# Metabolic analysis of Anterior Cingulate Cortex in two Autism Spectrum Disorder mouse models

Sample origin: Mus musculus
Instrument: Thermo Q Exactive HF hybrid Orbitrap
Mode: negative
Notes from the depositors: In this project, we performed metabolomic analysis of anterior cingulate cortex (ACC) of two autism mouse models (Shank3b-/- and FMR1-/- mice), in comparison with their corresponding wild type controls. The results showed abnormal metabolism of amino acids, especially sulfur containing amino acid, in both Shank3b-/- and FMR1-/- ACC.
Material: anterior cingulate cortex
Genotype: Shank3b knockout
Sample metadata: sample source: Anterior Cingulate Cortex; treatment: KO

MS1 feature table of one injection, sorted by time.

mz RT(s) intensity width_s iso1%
175.0384 69 1.1e6 6 -
213.9090 69 1.0e6 4 -
524.8906 69 8.5e5 4 -
393.9933 69 4.7e5 3 -
429.0219 69 4.6e5 5 -
272.0009 69 3.5e5 4 -
368.0237 69 3.1e5 3 -
112.0409 70 1.0e6 6 -
288.9504 70 1.0e6 3 -
285.9278 70 9.4e5 3 -
241.0603 70 8.4e5 3 -
299.9433 70 8.1e5 3 -
617.1097 70 7.2e5 4 -
140.9772 70 7.0e5 4 -
364.9453 70 7.0e5 4 -
329.9884 70 6.4e5 3 -
368.0602 70 6.3e5 3 -
171.0070 70 6.0e5 3 -
335.0044 70 5.4e5 3 -
133.0432 70 4.5e5 4 -
132.9881 70 4.4e5 6 -
297.0714 70 4.2e5 5 -
189.0523 70 4.1e5 4 -
219.0630 70 4.0e5 3 -
262.9850 70 3.8e5 3 -
247.9719 70 3.5e5 5 -
173.2405 70 2.2e5 5 -
455.9262 70 1.0e6 2 -
348.9717 70 9.3e5 3 -
337.0427 70 8.2e5 4 -
477.9079 70 7.2e5 4 -
363.9829 70 5.9e5 6 -
241.0128 70 5.8e5 5 -
273.0390 70 5.3e5 3 -
203.0680 70 4.7e5 4 -
260.0896 70 4.7e5 3 -
256.0448 70 4.5e5 4 -
243.0282 70 4.0e5 3 -
196.0233 70 3.9e5 6 -
145.0985 70 3.3e5 5 -
281.0319 70 2.7e5 4 -
423.0602 70 2.2e5 3 -
174.8472 70 2.1e5 4 -
267.9639 71 1.2e6 4 -
395.9046 71 1.0e6 2 -
309.0479 71 9.0e5 3 -
461.9037 71 8.9e5 3 -
209.0309 71 8.6e5 5 -
405.0511 71 8.5e5 3 -
289.9458 71 8.4e5 5 -
331.0562 71 8.2e5 4 -
295.0321 71 7.8e5 3 -
228.0498 71 7.5e5 4 -
447.0640 71 7.2e5 4 -
277.0335 71 7.1e5 4 -
160.0622 71 5.2e5 5 -
205.0360 71 4.0e5 3 -
133.0278 71 3.8e5 3 -
323.0793 71 3.7e5 3 -
231.0625 71 3.1e5 4 -
303.0135 71 2.2e5 8 -
287.0094 72 1.2e6 3 -
170.9029 72 1.2e6 3 -
611.1468 72 1.2e6 4 21
189.9895 72 1.0e6 3 -
395.8747 72 9.5e5 3 -
219.9791 72 9.4e5 5 -
428.9767 72 8.5e5 3 -
224.9252 72 8.4e5 3 -
241.9612 72 8.2e5 4 -
504.9159 72 8.1e5 3 -
156.9259 72 7.2e5 3 -
195.0516 72 6.7e5 4 -
413.0031 72 6.0e5 3 -
225.9873 72 5.8e5 3 -
214.0341 72 5.2e5 4 -
101.0248 72 4.9e5 4 -
463.0381 72 4.6e5 5 -
117.0198 72 4.4e5 5 -
206.0023 72 4.3e5 3 -
406.9688 72 3.9e5 3 -
223.9951 72 3.4e5 3 -
466.9596 72 2.7e5 6 -
330.9996 73 1.2e6 4 -
606.0766 73 1.2e6 4 -
184.0024 73 1.1e6 6 -
125.0073 73 9.3e5 5 -
422.9129 73 8.1e5 3 -
432.0895 73 7.8e5 3 -
302.9836 73 7.7e5 3 -
305.0697 73 7.7e5 4 -
315.0257 73 7.2e5 4 -
146.0130 73 6.5e5 5 -
116.9730 73 6.3e5 6 -
161.9946 73 4.9e5 4 -
125.0053 73 4.1e5 4 -
126.0315 73 2.8e5 11 -
603.0050 73 2.6e5 5 -
273.0713 73 2.2e5 4 -
445.0549 74 1.2e6 5 -
245.0440 74 1.1e6 5 -
199.9376 74 1.0e6 4 -
124.9920 74 9.1e5 4 -
449.9503 74 7.4e5 4 -
205.0182 74 6.4e5 5 -
298.0249 74 5.9e5 5 -
596.9471 74 5.6e5 5 -
220.9924 74 5.6e5 4 -
346.9733 74 5.3e5 5 -
314.0982 74 5.0e5 5 -
330.0722 74 4.5e5 4 -
113.0361 74 4.5e5 5 -
300.0824 74 4.4e5 4 -
427.9931 74 3.9e5 4 -
214.0497 74 3.3e5 5 -
177.9686 74 3.2e5 5 -
106.9813 74 3.2e5 4 -
174.0179 74 2.9e5 6 -
113.0250 74 2.4e5 13 -
265.0485 74 1.1e6 4 -
251.0329 74 9.1e5 5 -
265.0212 74 8.6e5 5 -
280.9957 74 8.1e5 4 -
325.1264 74 7.9e5 3 -
267.0070 74 7.2e5 5 -
288.0617 74 6.0e5 4 -
455.0306 74 5.6e5 4 -
352.0537 74 4.7e5 5 -
146.0588 74 4.5e5 6 -
125.0361 74 3.8e5 5 -
299.0983 74 3.0e5 5 -
235.0378 74 2.6e5 4 -
251.0118 74 1.8e5 4 -
162.9577 75 1.1e6 4 -
224.9582 75 7.7e5 4 -
281.0227 75 7.2e5 4 -
302.0771 75 6.2e5 5 -
148.9807 75 5.9e5 4 -
253.9934 75 4.7e5 4 -
256.0924 75 4.0e5 5 -
275.0482 75 3.9e5 4 -
174.0891 75 3.6e5 5 -
270.1079 75 3.1e5 4 -
249.0538 75 2.0e5 5 -
272.0664 75 2.0e5 4 -
200.0338 76 1.1e6 6 -
294.0298 76 1.1e6 7 -
186.0391 76 1.0e6 6 -
205.9638 76 1.0e6 5 -
230.0446 76 9.1e5 5 -
157.0123 76 8.6e5 5 -
269.0055 76 8.1e5 5 -
181.0725 76 6.9e5 5 -
253.0315 76 6.8e5 4 -
158.0078 76 5.9e5 4 -
186.0181 76 5.9e5 7 -
202.0130 76 5.9e5 5 -
325.0432 76 5.4e5 5 -
131.0831 76 5.1e5 40 -
423.0206 76 5.0e5 4 -
303.9887 76 4.6e5 5 -
213.0501 76 4.3e5 5 -
172.9865 76 4.0e5 4 -
499.9435 76 3.8e5 4 -
167.0445 76 3.7e5 4 -
407.0467 76 3.5e5 4 -
401.9659 76 3.4e5 5 -
520.9979 76 3.3e5 4 -
298.9327 76 3.3e5 8 -
204.9659 76 3.2e5 4 -
172.0025 76 3.0e5 5 -
309.0692 76 3.0e5 5 -
385.9916 76 2.8e5 4 -
229.0260 76 2.8e5 68 -
341.0174 76 2.2e5 4 -
170.0441 77 9.9e5 9 -
351.0088 77 7.6e5 4 -
464.9605 77 6.0e5 5 -
151.0618 77 4.5e5 5 -
417.9400 77 2.5e5 4 -
127.9971 77 1.8e5 4 -
438.0316 78 4.9e5 4 -
561.0724 79 1.2e6 4 -
648.0953 79 1.2e6 4 -
198.0502 79 1.2e6 6 -
534.1437 79 1.1e6 4 -
365.1176 79 1.0e6 4 -
632.1212 79 9.6e5 4 -
214.0244 79 9.5e5 6 -
250.0219 79 8.5e5 6 -
287.0773 79 8.1e5 4 -
265.9958 79 8.1e5 6 -
307.1147 79 8.1e5 4 -
225.1001 79 7.0e5 6 -
257.0669 79 6.4e5 4 -
291.0072 79 6.1e5 4 -
255.1083 79 5.8e5 6 -
419.0478 79 5.4e5 4 -
257.0877 79 5.4e5 4 -
435.0213 79 4.9e5 4 -
